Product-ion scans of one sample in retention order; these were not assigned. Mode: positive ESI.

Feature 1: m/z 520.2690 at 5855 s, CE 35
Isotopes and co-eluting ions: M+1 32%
209.1402:1 292.9809:3 367.2914:1 368.9797:7 383.0586:4 471.3531:1 489.0974:100

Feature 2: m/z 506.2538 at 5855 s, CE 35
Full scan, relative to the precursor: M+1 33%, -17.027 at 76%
290.1355:1 382.9428:3 386.3388:2 443.6792:2 459.9637:2 489.1302:100

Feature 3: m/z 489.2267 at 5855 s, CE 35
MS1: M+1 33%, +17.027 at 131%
202.8499:6 207.2335:11 209.0298:21 229.0837:16 247.1049:12 254.9999:5 263.1006:19 265.1886:16 293.1646:75 323.1675:6 369.1796:71 383.2176:100 457.2083:5 470.8930:20

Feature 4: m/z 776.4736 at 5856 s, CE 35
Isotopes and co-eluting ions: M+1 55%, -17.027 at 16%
295.2525:3 357.1709:2 477.3693:3 507.1104:2 549.1752:2 551.2342:9 567.3570:4 611.3019:6 654.5762:4 655.3265:75 715.2248:3 732.1528:2 758.7244:6 759.3362:100

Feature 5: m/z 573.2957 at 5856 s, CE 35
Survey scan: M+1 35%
329.2085:8 369.0643:4 382.8447:3 419.4836:3 443.3614:5 489.1319:100 498.6930:2 524.4952:4 527.4836:16 537.2468:7 538.2762:2 555.2662:28 556.1738:6 557.6302:6

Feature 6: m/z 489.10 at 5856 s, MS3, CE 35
157.1930:6 203.1462:10 207.2260:14 209.1911:17 229.0758:25 231.1805:15 232.9413:7 247.0512:14 263.0383:11 265.1285:28 293.1993:54 319.1977:5 369.1300:52 383.2459:100

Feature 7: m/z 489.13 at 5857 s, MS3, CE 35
156.9358:46 292.9265:100 376.4080:73

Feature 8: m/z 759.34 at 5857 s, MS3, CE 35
257.5662:2 313.2036:4 329.2935:6 419.0763:2 445.3104:2 463.2975:8 518.7776:3 521.2982:3 522.8102:2 551.3348:13 567.0952:13 636.7170:2 655.2477:100 671.4586:4

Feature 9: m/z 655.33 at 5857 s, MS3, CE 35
225.0207:14 251.2628:14 255.1618:8 329.0205:10 357.1086:7 373.4839:26 416.7619:8 463.2422:14 507.3323:12 533.3611:9 551.3620:100 567.2527:9 611.3624:14 637.0750:15

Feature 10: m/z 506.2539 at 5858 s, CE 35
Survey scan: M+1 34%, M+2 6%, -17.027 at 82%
252.2045:2 356.3734:3 365.0025:4 368.9551:2 457.4243:1 479.0183:2 489.1201:100

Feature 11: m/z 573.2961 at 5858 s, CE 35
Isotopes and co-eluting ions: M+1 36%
207.1764:5 249.2220:4 279.0168:2 369.1217:20 383.2568:1 399.3446:2 489.1804:100 555.1335:12 557.3588:7

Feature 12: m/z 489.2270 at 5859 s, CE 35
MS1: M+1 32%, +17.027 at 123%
156.8724:6 168.9291:4 197.0444:6 203.0461:5 207.0537:10 209.1986:15 229.0758:22 247.0794:11 263.0030:5 265.1860:8 293.1216:34 369.1675:56 383.1897:100 471.2473:8

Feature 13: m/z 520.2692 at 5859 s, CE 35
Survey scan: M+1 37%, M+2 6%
293.1322:2 294.2252:1 370.1787:3 384.1186:2 490.0310:100 490.7720:1 503.4109:2

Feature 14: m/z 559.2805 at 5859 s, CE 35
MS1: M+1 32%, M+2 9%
269.1335:10 293.3437:28 322.1282:9 337.3696:10 357.1982:14 383.1279:13 390.2840:10 397.3345:14 415.4229:8 427.2423:11 471.4521:10 488.7274:99 489.3832:100 540.6378:23

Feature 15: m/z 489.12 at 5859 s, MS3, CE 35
209.3398:11 229.0123:18 275.3040:11 293.1873:47 369.2153:100 383.3609:18

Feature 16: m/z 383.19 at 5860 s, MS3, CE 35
118.9765:76 200.7506:9 229.0806:100 247.0540:21 263.1389:13

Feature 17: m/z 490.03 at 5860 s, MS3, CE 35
162.7764:25 209.1764:85 229.1373:16 229.8280:66 246.2885:17 247.0488:43 248.3151:60 264.8731:17 293.1155:100 294.2330:51 366.1470:17 369.1983:60 370.1057:69 384.0052:27

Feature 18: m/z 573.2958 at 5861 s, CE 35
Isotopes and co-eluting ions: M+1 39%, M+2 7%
248.9935:2 255.2682:2 293.1000:5 323.2921:3 369.4110:4 383.3159:6 401.9986:4 446.2667:2 476.6792:3 489.0429:100 522.9280:2 529.5026:3 531.3614:2 555.3067:10

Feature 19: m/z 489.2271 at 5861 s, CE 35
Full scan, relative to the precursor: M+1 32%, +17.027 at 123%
185.0907:4 207.0972:7 209.1841:9 229.0423:29 232.9435:5 247.1131:16 249.2513:3 262.9502:10 265.2006:15 293.2030:53 365.0799:5 367.3539:4 369.0928:51 383.1418:100

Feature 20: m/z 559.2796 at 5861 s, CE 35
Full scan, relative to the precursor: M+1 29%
199.1550:2 289.2481:6 369.0535:9 384.3182:2 433.2106:2 453.4027:3 468.9706:4 473.1331:3 487.1078:3 489.2077:100 499.4975:2 509.2443:7 541.0645:8 541.8221:6

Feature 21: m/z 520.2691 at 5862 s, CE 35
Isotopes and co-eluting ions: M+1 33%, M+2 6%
265.1205:2 293.3186:1 294.0823:2 369.2912:3 370.1316:4 383.0682:2 384.0136:5 490.0621:100

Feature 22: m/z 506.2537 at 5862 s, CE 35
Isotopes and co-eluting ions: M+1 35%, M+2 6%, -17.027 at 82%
176.8993:3 247.2502:6 257.1602:2 290.9031:4 307.8063:3 313.0244:3 422.0600:2 461.1364:2 465.0720:12 465.9555:5 477.5265:6 489.1997:34 490.1319:100 490.9740:5

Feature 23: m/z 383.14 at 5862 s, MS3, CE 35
118.8532:28 121.0188:8 199.0253:10 201.1316:4 229.1192:100 247.2073:10 262.7481:6 263.4456:7 352.4978:13

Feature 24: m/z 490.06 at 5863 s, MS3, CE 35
169.1639:21 197.2035:22 209.3162:30 229.0562:84 247.2872:61 248.3562:26 263.7281:24 293.0318:66 294.2355:83 320.1227:18 369.3981:26 370.3046:75 383.1524:100 384.2434:82

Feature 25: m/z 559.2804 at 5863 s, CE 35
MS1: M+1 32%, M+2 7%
368.8100:36 489.0218:100 491.6916:7 515.2724:10 541.3207:11

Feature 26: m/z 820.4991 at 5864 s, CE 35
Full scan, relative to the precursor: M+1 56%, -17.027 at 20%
329.2385:4 373.2320:3 417.0058:2 477.3730:6 507.1907:2 520.6335:2 567.1902:3 595.3137:6 611.3342:4 655.3212:2 699.3013:58 741.5372:3 786.5869:2 803.2165:100

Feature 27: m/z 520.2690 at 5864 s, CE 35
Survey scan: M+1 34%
188.0272:2 209.8881:2 249.2566:3 293.0146:4 294.2913:3 367.1074:1 368.7393:3 369.9545:7 384.2965:5 432.6913:1 489.4860:14 490.2511:100 502.1112:2 503.0808:2

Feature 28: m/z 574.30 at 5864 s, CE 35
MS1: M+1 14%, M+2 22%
243.2912:3 267.7115:7 291.1308:4 394.4165:5 446.1445:12 489.7687:100 490.4494:3 514.1718:32 556.3276:20

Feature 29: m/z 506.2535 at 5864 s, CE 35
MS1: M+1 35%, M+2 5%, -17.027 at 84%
292.8126:12 297.3359:5 336.1360:7 345.3666:2 348.9872:1 369.9788:9 384.1375:1 407.2868:4 419.3724:1 437.3497:1 445.5321:2 487.2964:2 490.0754:100

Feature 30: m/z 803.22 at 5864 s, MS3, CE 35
329.2801:18 372.9896:17 375.2056:5 403.5800:52 477.1630:4 496.5515:6 507.0764:21 533.5449:11 594.7070:19 699.2692:100 712.9649:12 783.8400:30 784.9434:24

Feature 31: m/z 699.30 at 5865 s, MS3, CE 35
225.1405:7 263.1151:7 265.1138:8 295.0175:6 311.2963:10 373.4619:17 401.1793:11 463.1901:6 491.1871:9 507.1598:14 595.2337:100 636.4308:6 655.2572:26 680.6295:11

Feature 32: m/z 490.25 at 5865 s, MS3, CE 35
209.0442:25 229.0702:19 233.7587:20 246.9128:34 263.1304:23 265.0804:32 266.0743:23 293.0016:28 294.0926:38 368.9771:73 370.1715:69 383.2480:50 384.0244:100 384.7020:21

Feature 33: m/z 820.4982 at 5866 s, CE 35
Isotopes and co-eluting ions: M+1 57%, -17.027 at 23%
251.1043:6 309.1663:3 313.1362:2 329.1436:3 477.3604:7 521.0030:4 523.3192:3 595.3635:9 651.2986:3 655.5204:4 699.2957:68 715.4588:4 802.7489:24 803.3638:100

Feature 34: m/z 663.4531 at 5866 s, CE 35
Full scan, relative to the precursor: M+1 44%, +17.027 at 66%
495.3463:10 551.3090:56 607.3372:100

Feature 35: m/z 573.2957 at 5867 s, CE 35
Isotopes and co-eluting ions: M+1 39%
214.1541:4 229.2405:5 293.9732:4 370.2608:14 411.8574:3 444.4698:9 454.2651:3 489.2708:23 490.1856:100 510.7831:5 525.9543:3 555.1836:4 556.1625:12 557.9797:8

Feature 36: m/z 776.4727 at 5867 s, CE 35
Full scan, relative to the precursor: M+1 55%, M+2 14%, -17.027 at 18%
313.1456:2 329.9569:6 401.4030:3 452.2839:5 497.1850:2 507.3059:2 524.1530:7 552.4099:2 568.3464:5 594.1064:4 654.3271:6 655.2400:17 656.3094:55 760.2028:100

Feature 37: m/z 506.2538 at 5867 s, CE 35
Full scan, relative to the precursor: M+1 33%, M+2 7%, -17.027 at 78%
238.8079:2 280.9883:4 324.2060:3 328.7816:5 335.8157:4 389.1300:3 392.1048:3 403.3766:6 457.7896:3 462.3128:4 471.0004:5 488.2914:6 489.4466:38 490.2166:100

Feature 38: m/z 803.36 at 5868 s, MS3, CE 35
256.4924:22 390.7507:25 477.5682:23 507.1526:30 595.2232:90 699.1312:100 699.7715:33

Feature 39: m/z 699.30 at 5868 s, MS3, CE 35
224.9629:28 249.1093:22 359.0392:11 373.2946:15 593.1043:27 595.2912:100

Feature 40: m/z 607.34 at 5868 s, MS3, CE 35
495.3027:24 551.3286:100

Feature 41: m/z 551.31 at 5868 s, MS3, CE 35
495.3340:100

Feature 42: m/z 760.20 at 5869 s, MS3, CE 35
253.0009:16 310.1404:9 374.3279:11 419.3636:27 462.2904:7 477.4209:12 480.5576:16 507.4147:6 551.2661:11 552.2279:48 568.1097:45 655.3436:75 656.3746:100 716.5561:34

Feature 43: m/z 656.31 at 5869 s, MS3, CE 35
270.7944:54 341.2585:32 551.7142:25 552.6208:100

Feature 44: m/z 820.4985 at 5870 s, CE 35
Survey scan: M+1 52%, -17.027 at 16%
329.0428:6 477.1932:8 507.3494:3 523.4326:3 567.5881:2 595.3677:5 670.9599:2 697.4513:2 699.2426:67 759.3953:3 777.3193:4 785.5072:2 802.7930:6 803.4054:100

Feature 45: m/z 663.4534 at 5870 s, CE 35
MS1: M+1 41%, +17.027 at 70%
495.5239:4 551.3743:47 603.8237:1 607.3962:100

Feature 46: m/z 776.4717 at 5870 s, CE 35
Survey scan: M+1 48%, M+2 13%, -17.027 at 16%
311.1940:2 329.1706:3 462.0473:2 478.4089:2 521.9728:7 524.2548:3 552.3353:3 612.4601:4 637.1178:4 638.0552:2 655.1303:13 656.2473:57 742.0402:3 760.3000:100

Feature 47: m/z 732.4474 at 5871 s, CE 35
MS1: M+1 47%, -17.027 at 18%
301.0981:2 311.2756:1 313.3349:1 329.3589:4 416.8808:1 477.1665:6 505.2454:2 507.1200:9 520.6488:3 523.1544:2 567.0832:3 611.2515:74 670.7807:1 715.2723:100

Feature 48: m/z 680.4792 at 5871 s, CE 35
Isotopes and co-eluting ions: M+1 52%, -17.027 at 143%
370.9467:100 408.3591:48 648.7863:67

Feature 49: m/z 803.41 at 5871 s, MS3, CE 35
260.8947:8 329.2749:50 355.5178:12 373.0620:22 419.1671:23 446.9017:9 523.6720:15 551.1830:14 593.0710:12 595.3585:21 655.4565:11 697.0790:27 699.2222:100 759.3845:8

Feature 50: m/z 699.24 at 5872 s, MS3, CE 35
223.1813:5 225.3532:10 248.9749:39 269.2186:19 276.9023:28 296.6000:7 313.1629:14 329.3367:5 373.2238:73 417.1618:26 443.2192:7 595.1491:100 595.8344:37 655.1439:20

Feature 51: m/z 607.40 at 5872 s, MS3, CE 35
439.2596:2 495.3672:39 551.3368:100

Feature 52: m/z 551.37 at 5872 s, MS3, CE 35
495.3255:100

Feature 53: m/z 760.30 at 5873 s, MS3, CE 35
249.0139:29 268.9435:31 329.0848:21 329.7903:40 372.7205:15 518.2846:27 523.2268:16 655.1281:93 655.9545:96 741.8519:100

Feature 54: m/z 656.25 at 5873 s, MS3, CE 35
225.2657:18 225.9772:18 279.1782:19 373.0825:24 374.4989:16 392.0850:16 420.4374:15 508.1938:24 552.4955:100

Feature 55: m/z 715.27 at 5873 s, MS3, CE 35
251.3600:3 329.1861:2 373.6215:3 375.1907:3 417.0671:8 463.1664:3 477.2767:20 507.5047:14 521.0471:5 523.1812:5 593.5192:4 609.0557:11 611.3680:100 697.0323:6

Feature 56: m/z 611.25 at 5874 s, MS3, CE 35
166.6900:7 220.5729:10 222.9708:11 225.0414:17 279.4150:8 313.5074:8 315.3326:16 327.0663:8 373.2302:23 401.2073:10 403.1555:26 417.2326:9 489.2883:7 507.2364:100

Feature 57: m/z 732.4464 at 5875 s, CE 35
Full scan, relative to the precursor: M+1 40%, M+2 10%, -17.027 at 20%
309.0830:1 311.1923:1 329.2703:4 477.2698:2 507.2314:11 520.9211:2 567.1912:3 592.8934:1 611.2913:82 627.2639:1 696.1756:1 697.1110:2 714.7014:10 715.3507:100

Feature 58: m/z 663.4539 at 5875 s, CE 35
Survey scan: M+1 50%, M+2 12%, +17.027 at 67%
495.3815:6 551.2872:46 607.3413:100

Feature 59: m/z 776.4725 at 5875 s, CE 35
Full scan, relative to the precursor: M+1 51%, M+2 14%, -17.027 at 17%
329.2752:8 330.4011:4 354.9357:3 374.2939:3 402.1959:6 417.8519:4 552.2036:7 568.2635:5 654.1743:3 655.3472:19 656.2949:49 741.0279:3 742.1025:7 760.1768:100

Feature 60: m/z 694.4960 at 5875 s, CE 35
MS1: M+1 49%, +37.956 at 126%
607.2419:10 662.8860:10 663.5023:100

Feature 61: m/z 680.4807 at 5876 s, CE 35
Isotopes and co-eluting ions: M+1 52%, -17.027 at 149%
364.2498:11 396.3448:13 490.4398:18 534.2332:15 535.6606:16 568.5544:11 599.3501:20 609.0255:11 627.0714:23 632.2354:13 635.6125:11 638.9704:19 649.3571:11 662.7309:100

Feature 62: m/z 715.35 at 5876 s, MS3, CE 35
355.3400:3 463.2947:4 477.6100:2 499.3419:7 505.2917:3 507.3268:10 611.1687:100 670.9138:3

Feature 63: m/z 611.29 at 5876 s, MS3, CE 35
269.3164:5 312.8486:6 373.1097:27 403.3472:10 417.0745:8 419.4008:8 507.2623:100

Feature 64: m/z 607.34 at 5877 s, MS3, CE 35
160.4009:2 495.4302:22 551.3666:100

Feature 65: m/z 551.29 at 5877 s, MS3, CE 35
439.6407:1 495.3683:100

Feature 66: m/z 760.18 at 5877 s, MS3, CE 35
236.3820:4 417.2389:8 426.4538:15 478.3865:13 606.7436:5 655.5604:100 656.4408:15 715.2811:5

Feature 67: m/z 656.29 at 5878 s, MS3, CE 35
273.9423:32 279.2877:65 298.3000:16 376.1784:9 417.8502:15 420.3587:29 551.2565:100 552.3205:91

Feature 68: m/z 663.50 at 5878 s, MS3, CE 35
495.3755:5 551.3137:40 607.3536:100

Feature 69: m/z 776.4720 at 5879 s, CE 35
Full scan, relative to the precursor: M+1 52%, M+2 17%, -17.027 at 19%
251.1328:2 311.3190:2 375.3014:2 476.9827:4 521.0508:2 548.9606:2 551.0594:9 566.7412:3 611.2880:2 655.2582:46 715.3273:2 741.1729:2 758.6691:10 759.3425:100

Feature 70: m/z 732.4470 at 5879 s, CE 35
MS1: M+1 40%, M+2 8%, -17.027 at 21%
265.3233:1 312.7102:1 329.3036:2 371.3912:1 505.3678:2 507.3552:9 521.0556:2 523.1560:1 543.6599:1 611.3200:94 671.3069:2 697.1660:1 704.4176:1 715.2943:100

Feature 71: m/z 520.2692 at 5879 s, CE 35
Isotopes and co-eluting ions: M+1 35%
341.1309:1 367.2688:2 369.0836:4 382.9938:5 489.0753:100

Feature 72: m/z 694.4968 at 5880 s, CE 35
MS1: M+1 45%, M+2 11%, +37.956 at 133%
607.3863:8 662.8268:4 663.4554:100

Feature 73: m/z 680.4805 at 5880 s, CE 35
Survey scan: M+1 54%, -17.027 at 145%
217.0919:21 296.0754:8 431.2769:12 462.3272:19 485.7244:13 502.5776:11 633.4978:22 662.1309:100 663.4867:14

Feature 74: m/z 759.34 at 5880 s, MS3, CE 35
313.3049:14 328.9872:14 477.5267:8 520.9888:20 551.3162:20 653.1332:19 655.0322:100 655.7764:48

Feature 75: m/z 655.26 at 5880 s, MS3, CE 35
221.1726:5 222.9631:20 225.0699:9 251.1667:13 295.2059:17 308.8135:17 372.9406:20 385.2952:17 463.4075:14 507.5253:30 548.4775:18 551.3196:100 567.5348:19 637.2413:37

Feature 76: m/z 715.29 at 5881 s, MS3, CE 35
267.4631:1 329.2277:14 337.4228:2 400.9836:7 402.8082:2 417.2025:2 419.4076:2 459.2875:4 463.0464:1 507.1842:20 523.1898:1 610.5374:5 611.2742:100 696.7298:3

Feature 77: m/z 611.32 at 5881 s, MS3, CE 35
177.1440:5 219.1160:5 225.2880:7 235.3418:5 249.2715:9 295.2332:10 313.1486:13 315.3569:8 373.2756:5 401.1288:15 419.3500:15 507.2856:100 523.4232:9 567.3187:4

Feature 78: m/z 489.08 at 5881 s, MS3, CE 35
136.6211:13 156.9068:32 182.1264:100 207.0479:19 209.4419:58 229.0234:26 230.9319:25 245.2658:32 293.1215:67 323.2310:17 351.0648:18 369.2034:19 383.1446:84

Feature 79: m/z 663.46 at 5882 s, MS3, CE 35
495.2992:3 551.4247:62 607.3627:100

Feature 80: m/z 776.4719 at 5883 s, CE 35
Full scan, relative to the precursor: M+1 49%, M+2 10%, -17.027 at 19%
329.0842:5 353.1274:2 355.3576:2 373.4276:2 419.3677:2 433.4470:2 464.0593:2 477.2231:4 551.2169:13 567.1400:2 655.2620:89 671.5126:3 759.2130:100 759.8552:2

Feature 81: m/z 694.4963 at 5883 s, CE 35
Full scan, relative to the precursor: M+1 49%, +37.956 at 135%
607.3801:5 663.3403:100

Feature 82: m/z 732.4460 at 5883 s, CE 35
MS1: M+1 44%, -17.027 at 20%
265.2039:2 309.1320:2 329.3168:6 477.7140:6 507.2332:5 522.4971:4 564.9742:2 594.1547:2 610.9208:37 611.5270:41 612.2154:59 698.1190:2 715.2209:95 716.1845:100

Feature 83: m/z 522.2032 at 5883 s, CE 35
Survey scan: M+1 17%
263.7716:27 288.3019:18 293.3027:25 439.3116:16 451.3089:11 480.8876:27 484.7199:100 486.8885:49 491.1205:43 504.9904:7 506.1249:69 509.2974:20

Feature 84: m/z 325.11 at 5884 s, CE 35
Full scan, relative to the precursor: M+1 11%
144.9187:5 162.8600:6 165.1746:5 207.2172:3 212.0004:3 258.8502:6 265.2178:3 268.1182:100 269.1713:63 271.0569:16 279.1090:2 280.9806:2 288.8639:65 307.1029:18

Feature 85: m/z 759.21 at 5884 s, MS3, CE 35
265.0966:8 269.2403:17 328.9619:13 356.8839:5 405.4808:13 417.2160:8 477.4593:14 505.4290:7 507.3904:9 551.1758:34 567.5031:36 655.3509:100 714.3337:6

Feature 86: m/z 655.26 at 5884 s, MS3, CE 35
224.7277:15 313.2648:14 357.1449:6 373.3131:5 417.1382:5 463.8867:23 549.0593:40 551.3222:100 611.2686:4

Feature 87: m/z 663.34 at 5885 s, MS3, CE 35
495.3270:8 551.2991:33 607.3543:100

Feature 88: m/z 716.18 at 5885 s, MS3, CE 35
296.4078:4 309.2452:4 340.1052:3 417.0739:2 418.0832:5 460.9907:8 478.0468:3 507.3217:16 508.4025:9 521.1071:2 611.2410:100 612.1653:39 672.3111:6 697.3413:5

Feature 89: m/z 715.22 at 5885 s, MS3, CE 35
276.7266:23 373.6730:71 417.2421:45 507.0096:100 626.4874:20

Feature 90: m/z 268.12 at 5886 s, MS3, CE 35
211.9894:100 252.4594:40

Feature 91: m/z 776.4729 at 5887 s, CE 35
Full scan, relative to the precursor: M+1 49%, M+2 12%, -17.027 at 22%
329.2804:4 353.2091:2 476.9701:5 479.3868:2 520.7898:5 523.1320:2 549.0038:4 551.1006:7 566.9493:3 611.3026:2 646.6943:2 655.3572:79 741.0256:2 759.2885:100

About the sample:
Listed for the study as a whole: food metagenome, blank sample
MS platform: LTQ-FT (Thermo Fisher Scientific)
Sample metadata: organism: food metagenome; food: Honey
Data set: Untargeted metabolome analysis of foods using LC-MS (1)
